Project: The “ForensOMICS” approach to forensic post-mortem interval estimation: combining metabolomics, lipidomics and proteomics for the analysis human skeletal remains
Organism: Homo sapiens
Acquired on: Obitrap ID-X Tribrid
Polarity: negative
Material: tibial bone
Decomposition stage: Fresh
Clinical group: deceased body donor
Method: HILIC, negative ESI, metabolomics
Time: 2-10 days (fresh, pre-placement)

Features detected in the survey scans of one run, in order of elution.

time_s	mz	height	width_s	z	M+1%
93	567.276	4.5e4	3	-	-
94	473.253	1.7e5	6	1	23
94	370.074	8.9e4	6	-	-
94	771.369	5.4e4	3	-	-
94	425.202	5.3e4	3	-	-
94	481.329	1.7e5	6	1	34
94	355.110	1.0e5	5	-	-
94	407.167	9.1e4	6	1	22
94	1157.549	8.2e4	3	-	-
94	364.966	7.7e4	6	-	-
94	1069.490	7.4e4	5	-	-
94	431.226	5.1e4	8	-	-
94	442.142	4.9e4	4	-	-
94	759.521	4.7e4	6	-	-
94	583.308	4.5e4	3	-	-
94	355.099	4.2e4	4	-	-
94	427.120	4.0e4	3	-	-
95	386.968	1.2e5	6	-	-
95	413.123	1.2e5	6	-	-
95	411.268	6.2e4	6	-	-
95	456.158	5.7e4	3	-	-
95	585.325	5.1e4	4	-	-
95	1060.497	4.8e4	5	-	-
95	1088.513	3.9e4	5	-	-
95	411.125	7.8e4	4	-	-
95	981.460	7.6e4	3	1	75
95	381.115	4.4e4	3	-	-
96	518.300	1.2e5	9	-	-
96	487.305	8.5e4	6	-	-
96	370.993	4.5e4	4	-	-
96	1017.486	3.9e4	4	-	-
97	726.384	1.9e5	9	1	52
97	684.337	1.6e5	8	1	61
97	404.103	5.9e4	3	-	-
97	637.294	5.8e4	5	-	-
97	549.165	2.3e5	5	-	-
97	612.298	1.8e5	12	1	49
97	455.100	1.8e5	3	-	-
97	377.084	1.7e5	4	-	-
97	710.312	1.2e5	6	-	-
